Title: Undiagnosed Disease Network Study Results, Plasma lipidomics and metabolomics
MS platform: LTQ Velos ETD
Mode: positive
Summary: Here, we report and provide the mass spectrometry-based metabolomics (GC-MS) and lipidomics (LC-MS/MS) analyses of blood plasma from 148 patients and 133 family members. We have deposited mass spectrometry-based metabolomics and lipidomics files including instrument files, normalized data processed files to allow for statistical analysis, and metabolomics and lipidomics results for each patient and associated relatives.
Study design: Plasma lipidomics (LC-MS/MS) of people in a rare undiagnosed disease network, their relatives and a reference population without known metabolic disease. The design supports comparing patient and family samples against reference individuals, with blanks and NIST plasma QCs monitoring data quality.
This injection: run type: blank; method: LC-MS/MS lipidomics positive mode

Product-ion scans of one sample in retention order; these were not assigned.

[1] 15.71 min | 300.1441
[170.193 10], [174.896 11], [214.867 12], [240.000 19], [241.144 43], [255.071 13], [264.001 21], [266.054 17], [282.222 31], [283.182 100]

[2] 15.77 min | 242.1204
[80.986 15], [106.067 11], [122.130 24], [152.111 11], [181.903 94], [183.090 14], [184.106 15], [200.103 11], [224.222 100], [225.192 71]

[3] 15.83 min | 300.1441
[112.908 9], [116.081 18], [139.036 20], [148.180 10], [242.067 15], [243.275 9], [263.993 9], [272.144 32], [282.202 29], [283.194 100]

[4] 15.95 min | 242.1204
[106.065 15], [142.175 12], [169.041 15], [172.213 11], [182.110 78], [184.230 17], [197.198 12], [200.147 22], [224.150 100], [225.164 62]

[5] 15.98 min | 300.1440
[128.033 7], [144.172 9], [168.076 12], [187.135 7], [225.819 24], [256.084 6], [264.141 11], [268.247 19], [282.226 45], [283.148 100]

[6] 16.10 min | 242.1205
[153.969 14], [182.060 82], [183.021 45], [196.253 12], [197.208 19], [200.058 30], [206.236 14], [207.220 32], [224.100 100], [225.063 41]

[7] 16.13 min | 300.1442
[99.088 10], [114.000 13], [168.048 13], [205.034 8], [211.040 9], [241.824 9], [245.016 20], [264.187 8], [282.060 100], [283.151 69]

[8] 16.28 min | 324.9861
[123.134 15], [209.156 13], [223.082 12], [237.113 12], [265.061 21], [267.045 23], [279.289 26], [289.197 16], [306.260 27], [307.272 100]

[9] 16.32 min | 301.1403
[117.128 5], [178.970 5], [191.004 6], [240.143 100], [240.914 6], [255.199 9], [283.171 13]

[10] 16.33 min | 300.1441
[167.942 33], [200.002 19], [210.839 25], [227.097 14], [240.145 26], [265.180 30], [270.289 26], [272.249 31], [282.272 100], [283.216 84]

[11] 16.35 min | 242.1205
[81.005 11], [116.060 11], [164.099 11], [182.144 100], [182.934 25], [196.087 11], [200.114 25], [214.257 17], [224.205 91], [225.221 88]

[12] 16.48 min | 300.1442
[201.130 14], [223.277 14], [226.151 13], [230.246 15], [245.046 17], [258.090 18], [268.265 32], [272.043 14], [282.092 69], [283.105 100]

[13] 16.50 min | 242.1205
[127.051 7], [130.029 9], [166.176 8], [168.992 18], [182.029 55], [196.075 11], [197.252 6], [206.198 26], [224.142 100], [225.116 34]

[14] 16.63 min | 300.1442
[161.052 11], [199.948 14], [212.100 42], [219.060 22], [225.021 15], [240.088 12], [243.058 26], [265.130 14], [282.314 71], [283.209 100]

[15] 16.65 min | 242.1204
[124.972 17], [142.166 32], [169.063 21], [181.936 58], [182.909 31], [184.129 26], [185.044 16], [200.067 20], [224.161 100], [225.152 39]

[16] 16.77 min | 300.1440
[113.045 24], [122.087 10], [123.130 13], [177.067 15], [226.124 14], [245.078 19], [256.288 10], [259.101 17], [282.063 61], [283.153 100]

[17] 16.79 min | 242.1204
[154.127 16], [168.000 19], [169.120 12], [170.131 18], [182.141 35], [200.132 12], [206.131 10], [210.231 14], [224.135 100], [225.056 42]

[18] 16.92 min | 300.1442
[106.039 29], [135.061 17], [201.174 18], [228.182 18], [240.236 17], [259.015 24], [263.929 17], [264.902 21], [282.188 58], [283.101 100]

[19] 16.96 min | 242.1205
[81.058 7], [123.134 7], [168.058 12], [171.911 6], [182.015 45], [183.161 13], [199.169 9], [200.108 39], [224.079 100], [225.113 41]

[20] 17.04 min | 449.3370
[123.107 8], [361.260 9], [369.162 10], [387.036 8], [389.281 29], [391.298 19], [430.723 13], [431.423 100], [432.250 23], [440.057 12]

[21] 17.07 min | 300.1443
[197.945 30], [205.006 44], [212.056 36], [241.037 24], [256.194 20], [257.914 25], [264.148 21], [265.179 50], [276.982 35], [283.222 100]

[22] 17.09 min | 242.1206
[88.126 7], [124.079 12], [126.139 8], [182.202 53], [197.198 9], [200.022 26], [214.099 11], [224.100 100], [225.166 33], [242.118 23]

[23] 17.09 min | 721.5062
[123.043 4], [306.756 4], [310.734 4], [371.162 6], [493.250 8], [549.314 43], [605.375 85], [609.332 5], [661.438 100]

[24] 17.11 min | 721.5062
[605.287 9], [636.133 9], [636.979 7], [661.355 100], [662.020 4], [663.196 7], [665.386 17], [685.580 4], [702.611 5], [703.516 13]

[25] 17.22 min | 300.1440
[81.042 12], [157.074 14], [214.945 12], [226.161 21], [240.057 24], [241.120 22], [258.104 12], [265.177 36], [282.148 18], [283.264 100]

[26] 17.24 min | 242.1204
[127.147 7], [150.040 8], [169.096 7], [182.076 55], [183.142 13], [197.096 9], [200.007 18], [205.129 6], [224.107 100], [225.139 29]

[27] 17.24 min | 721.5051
[276.823 15], [357.142 24], [371.160 29], [385.180 17], [469.972 13], [482.812 14], [549.310 44], [605.376 100], [651.931 15], [661.436 93]

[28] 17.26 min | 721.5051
[585.176 10], [591.248 13], [627.325 12], [636.140 18], [637.042 14], [661.312 100], [665.387 25], [674.944 10], [685.050 11], [703.495 38]

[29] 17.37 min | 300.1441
[99.109 19], [131.072 13], [156.879 12], [209.929 15], [226.141 27], [241.023 19], [242.135 27], [265.218 25], [282.193 62], [283.177 100]

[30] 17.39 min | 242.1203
[164.110 8], [182.018 44], [196.083 32], [197.113 15], [200.067 14], [206.044 16], [207.155 17], [214.140 9], [224.016 100], [225.061 67]

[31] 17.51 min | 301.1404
[157.064 7], [213.119 11], [219.273 10], [240.233 100], [241.923 15], [245.241 27], [255.210 10], [266.011 9], [283.299 27], [284.231 16]

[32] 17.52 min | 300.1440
[111.963 16], [139.099 6], [155.175 9], [240.156 9], [242.247 10], [254.209 22], [264.192 12], [282.193 46], [283.170 100], [285.230 7]

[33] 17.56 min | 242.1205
[106.008 20], [109.008 19], [123.985 22], [182.082 100], [183.111 22], [197.209 27], [200.048 53], [207.112 33], [224.204 90], [225.166 99]

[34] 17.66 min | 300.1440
[97.123 33], [98.098 25], [123.036 44], [168.083 28], [232.100 36], [237.835 30], [241.227 45], [245.183 26], [255.065 25], [283.254 100]

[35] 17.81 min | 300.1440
[142.167 28], [167.998 72], [199.073 29], [204.184 28], [209.203 33], [212.135 77], [240.183 67], [254.148 76], [265.265 38], [283.306 100]

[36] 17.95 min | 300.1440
[133.091 12], [162.182 20], [168.019 19], [180.018 9], [198.076 9], [223.113 13], [238.172 10], [243.093 10], [282.118 61], [283.177 100]

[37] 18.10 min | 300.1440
[106.140 12], [212.108 15], [240.124 47], [241.983 13], [254.276 14], [265.264 13], [268.151 24], [270.148 16], [282.188 64], [283.210 100]

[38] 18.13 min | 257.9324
[81.044 25], [197.108 12], [200.250 11], [212.977 13], [214.964 15], [216.258 11], [223.128 11], [239.132 28], [240.261 69], [241.123 100]

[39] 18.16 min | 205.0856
[136.886 7], [205.086 100]

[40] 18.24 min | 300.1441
[151.085 14], [159.135 20], [168.182 26], [210.769 23], [222.029 14], [240.165 69], [247.110 16], [255.035 14], [282.321 93], [283.240 100]

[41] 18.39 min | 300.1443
[114.123 17], [119.052 28], [153.191 21], [181.935 16], [209.977 22], [240.158 38], [241.270 14], [244.954 24], [254.257 14], [282.276 100]

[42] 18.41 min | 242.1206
[71.096 10], [141.993 13], [169.061 18], [182.097 59], [194.069 13], [196.189 27], [199.095 21], [200.112 34], [224.038 100], [225.132 58]

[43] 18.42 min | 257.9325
[104.112 9], [121.157 8], [197.119 17], [198.014 49], [200.173 9], [215.148 26], [223.048 25], [229.222 9], [240.171 40], [241.067 100]

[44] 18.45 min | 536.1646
[147.066 15], [149.045 47], [221.085 14], [223.064 10], [281.051 100], [299.062 63], [326.966 12], [341.018 16], [344.977 15], [415.037 53]

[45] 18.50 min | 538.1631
[147.066 26], [149.045 74], [281.051 79], [282.052 37], [283.049 99], [299.062 59], [300.062 24], [301.059 64], [343.015 21], [417.035 100]

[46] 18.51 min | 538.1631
[280.966 9], [282.949 11], [504.986 44], [519.886 5], [520.990 100]

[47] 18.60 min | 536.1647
[147.066 17], [149.045 47], [221.084 14], [281.051 100], [299.062 63], [326.966 12], [341.018 16], [344.977 16], [359.029 11], [415.037 51]

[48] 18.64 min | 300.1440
[106.051 16], [136.833 13], [148.063 10], [168.006 12], [226.015 13], [239.926 32], [259.133 11], [264.274 14], [282.244 100], [283.144 80]

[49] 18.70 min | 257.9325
[195.992 9], [198.020 12], [199.196 8], [212.048 16], [216.196 9], [226.220 8], [229.243 11], [239.174 13], [240.165 43], [241.090 100]

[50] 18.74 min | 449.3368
[95.086 38], [103.947 33], [104.929 31], [109.100 39], [123.079 39], [226.838 32], [321.157 37], [328.835 100], [431.312 38], [432.151 38]

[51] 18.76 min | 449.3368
[335.132 6], [361.160 9], [389.182 35], [391.223 15], [413.376 13], [431.254 100], [432.243 24], [433.127 9], [439.534 6], [440.505 12]

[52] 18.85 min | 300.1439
[164.937 21], [176.210 20], [212.215 22], [214.970 43], [226.188 12], [245.016 22], [259.094 21], [265.028 19], [282.243 100], [283.199 77]

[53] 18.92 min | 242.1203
[114.030 8], [126.048 15], [154.106 12], [182.010 45], [183.109 13], [200.031 18], [206.039 8], [207.185 8], [224.016 100], [225.055 37]

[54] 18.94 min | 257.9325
[128.061 10], [137.038 8], [139.066 5], [157.940 7], [168.116 15], [170.879 14], [198.232 10], [239.066 30], [240.208 66], [241.174 100]

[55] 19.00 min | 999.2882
[503.473 40], [863.086 37], [897.822 33], [901.529 38], [913.973 81], [914.684 44], [962.396 34], [963.418 81], [964.137 56], [981.609 100]

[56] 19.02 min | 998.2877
[355.177 30], [429.060 69], [503.142 63], [913.144 100], [936.941 29], [938.758 31], [939.978 38], [962.705 53], [979.855 50], [980.677 92]

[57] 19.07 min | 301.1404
[169.206 7], [175.104 8], [191.161 7], [240.153 100], [241.253 8], [245.215 7], [255.148 25], [259.306 15], [283.168 33], [284.152 6]

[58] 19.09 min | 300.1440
[106.139 15], [124.000 14], [169.045 14], [196.195 21], [215.002 14], [240.011 16], [245.198 19], [264.190 13], [282.339 100], [283.218 89]

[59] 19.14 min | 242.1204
[157.119 23], [167.127 12], [182.078 67], [183.181 25], [196.188 17], [200.167 14], [206.179 22], [210.185 25], [219.912 20], [224.223 100]

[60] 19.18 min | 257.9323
[154.191 11], [197.120 25], [198.137 18], [212.132 15], [215.100 22], [216.124 13], [223.090 16], [239.116 21], [240.130 67], [241.187 100]

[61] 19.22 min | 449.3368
[95.085 38], [109.101 60], [111.117 32], [123.117 53], [148.194 32], [328.833 100], [375.248 33], [431.306 46], [431.354 34], [432.151 36]

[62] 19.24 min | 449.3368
[361.280 9], [371.216 12], [387.276 9], [389.241 28], [391.023 10], [413.330 10], [431.293 100], [432.328 15], [440.507 12], [449.331 71]

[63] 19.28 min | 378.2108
[97.067 16], [99.113 20], [115.066 14], [123.074 22], [141.056 34], [318.173 16], [320.172 26], [337.260 15], [360.291 100], [361.249 43]

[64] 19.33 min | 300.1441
[106.050 18], [167.993 24], [172.158 15], [228.158 13], [229.173 14], [241.098 16], [257.169 14], [272.074 24], [282.226 100], [283.129 89]

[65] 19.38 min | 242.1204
[142.113 13], [144.091 17], [168.143 17], [182.079 56], [183.185 30], [197.102 12], [200.176 20], [207.251 28], [224.262 100], [225.248 43]

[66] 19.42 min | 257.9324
[128.072 12], [197.119 9], [198.028 22], [201.032 14], [212.034 24], [223.045 8], [237.873 9], [239.098 21], [240.123 71], [241.116 100]

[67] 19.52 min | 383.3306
[137.035 10], [239.226 11], [253.104 17], [295.177 11], [301.203 11], [323.112 38], [324.246 10], [327.073 19], [365.225 100], [366.162 16]

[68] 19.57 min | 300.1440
[195.132 16], [215.981 9], [239.799 13], [253.932 11], [258.118 11], [264.149 8], [265.147 12], [268.292 9], [282.233 35], [283.225 100]

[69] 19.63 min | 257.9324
[97.054 8], [167.090 9], [169.070 8], [198.061 16], [213.076 8], [214.088 9], [216.008 11], [239.270 19], [240.179 80], [241.113 100]

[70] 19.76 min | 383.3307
[157.090 8], [253.133 10], [271.185 10], [295.206 12], [301.263 10], [323.011 26], [327.249 9], [365.285 81], [366.272 10], [383.326 100]

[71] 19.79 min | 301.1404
[137.061 6], [213.055 7], [216.039 6], [217.098 10], [240.280 100], [243.110 7], [255.243 10], [266.256 7], [283.162 31], [284.201 6]

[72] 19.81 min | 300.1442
[180.216 6], [200.219 11], [241.117 18], [242.004 8], [258.026 14], [259.178 30], [266.066 12], [282.194 100], [283.150 68], [285.235 8]

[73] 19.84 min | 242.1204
[81.015 11], [123.143 9], [169.131 17], [181.913 77], [183.013 22], [199.983 16], [206.145 12], [214.258 13], [224.096 100], [225.146 60]

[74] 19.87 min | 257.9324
[197.225 32], [198.135 17], [198.988 15], [201.140 14], [213.171 14], [216.180 21], [223.168 22], [239.107 18], [240.060 46], [241.077 100]

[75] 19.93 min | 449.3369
[361.281 14], [367.218 8], [375.238 9], [389.175 29], [390.398 8], [403.331 10], [413.346 8], [431.269 100], [432.311 20], [440.317 12]

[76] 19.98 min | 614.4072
[415.158 39], [529.166 20], [530.218 7], [551.242 9], [572.468 8], [579.297 22], [584.265 7], [595.584 12], [596.427 42], [597.353 100]

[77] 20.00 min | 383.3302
[123.093 12], [157.083 11], [253.208 16], [295.318 13], [301.220 17], [323.168 43], [324.160 11], [327.203 16], [365.329 100], [366.272 15]

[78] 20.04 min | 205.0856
[104.096 5], [113.072 4], [121.099 5], [144.964 8], [148.932 100], [162.910 11], [187.141 16]

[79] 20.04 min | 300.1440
[236.298 14], [240.253 19], [241.126 11], [245.285 14], [253.275 7], [255.277 11], [258.314 7], [270.333 9], [282.259 49], [283.160 100]

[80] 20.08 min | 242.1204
[81.046 15], [142.178 15], [167.044 6], [182.083 75], [183.161 13], [196.097 13], [199.223 7], [200.117 28], [224.005 100], [225.180 26]

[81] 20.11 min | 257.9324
[115.069 9], [194.214 8], [198.190 13], [201.148 18], [212.223 10], [213.192 15], [223.067 12], [239.115 32], [240.161 100], [241.085 79]

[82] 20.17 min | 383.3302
[122.936 12], [163.103 12], [253.183 18], [295.193 13], [301.049 16], [323.072 32], [325.181 12], [327.132 33], [365.249 100], [366.216 20]

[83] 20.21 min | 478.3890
[297.315 16], [356.989 21], [392.951 21], [394.022 15], [418.168 25], [419.188 33], [420.294 20], [460.432 100], [461.338 77], [478.388 38]

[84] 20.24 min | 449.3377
[291.311 7], [361.414 10], [389.269 27], [391.295 18], [392.433 7], [403.475 11], [413.322 14], [431.362 100], [432.282 20], [440.328 11]

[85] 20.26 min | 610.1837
[149.045 14], [221.085 31], [239.095 9], [266.999 11], [281.051 20], [285.010 20], [299.062 13], [355.070 100], [400.985 16], [415.037 11]

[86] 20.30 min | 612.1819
[149.045 20], [221.084 37], [223.081 14], [281.051 19], [283.049 13], [285.010 17], [355.070 57], [356.071 39], [357.068 100], [402.983 20]

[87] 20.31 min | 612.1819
[283.080 5], [355.058 59], [356.062 39], [357.062 100], [373.107 5], [578.961 8], [594.955 5]

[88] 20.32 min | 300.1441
[123.012 13], [167.095 14], [168.217 13], [182.144 15], [184.091 25], [227.097 13], [240.158 27], [257.829 30], [282.203 66], [283.125 100]

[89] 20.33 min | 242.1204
[81.094 9], [169.215 12], [172.131 8], [182.191 37], [184.143 19], [196.224 11], [200.154 14], [210.163 7], [224.115 100], [225.247 36]

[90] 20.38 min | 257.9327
[183.107 10], [184.033 11], [198.120 38], [199.011 15], [216.191 16], [216.971 11], [229.146 10], [239.135 37], [240.202 49], [241.204 100]

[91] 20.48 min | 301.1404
[162.915 15], [197.153 11], [203.000 13], [240.206 100], [241.033 12], [245.184 18], [255.060 18], [259.193 29], [259.976 17], [283.193 41]

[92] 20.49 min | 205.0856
[104.067 11], [105.096 11], [121.154 6], [135.063 4], [148.961 100], [163.055 6], [187.207 7]

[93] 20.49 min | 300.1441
[169.006 5], [196.166 4], [238.168 4], [240.143 15], [241.006 8], [258.028 4], [280.771 6], [282.213 50], [283.236 24], [300.140 100]

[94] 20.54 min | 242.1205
[110.971 20], [154.116 21], [170.109 13], [182.027 91], [183.008 20], [184.082 21], [186.035 34], [196.063 36], [224.134 100], [225.106 71]

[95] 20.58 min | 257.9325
[198.118 13], [199.029 14], [205.179 8], [211.117 10], [215.126 15], [222.942 19], [229.127 8], [239.078 38], [240.290 85], [241.145 100]

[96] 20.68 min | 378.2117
[97.094 23], [99.027 17], [111.051 18], [113.007 27], [248.147 16], [318.027 18], [337.035 23], [342.198 16], [360.196 100], [361.178 38]

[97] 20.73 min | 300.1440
[98.122 15], [137.118 12], [219.004 14], [225.169 16], [240.150 18], [254.192 40], [258.232 22], [266.102 23], [282.097 29], [283.172 100]

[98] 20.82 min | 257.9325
[158.019 9], [172.016 16], [183.048 11], [197.021 11], [198.068 14], [216.201 15], [223.182 19], [239.222 13], [240.206 66], [241.065 100]

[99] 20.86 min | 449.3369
[109.101 99], [123.116 98], [163.147 54], [203.792 45], [205.084 52], [241.183 43], [328.832 100], [337.232 71], [380.313 55], [385.254 46]

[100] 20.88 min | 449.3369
[122.933 7], [289.139 7], [361.059 13], [389.150 19], [391.267 9], [403.274 7], [413.303 11], [431.240 100], [432.289 10], [440.498 12]
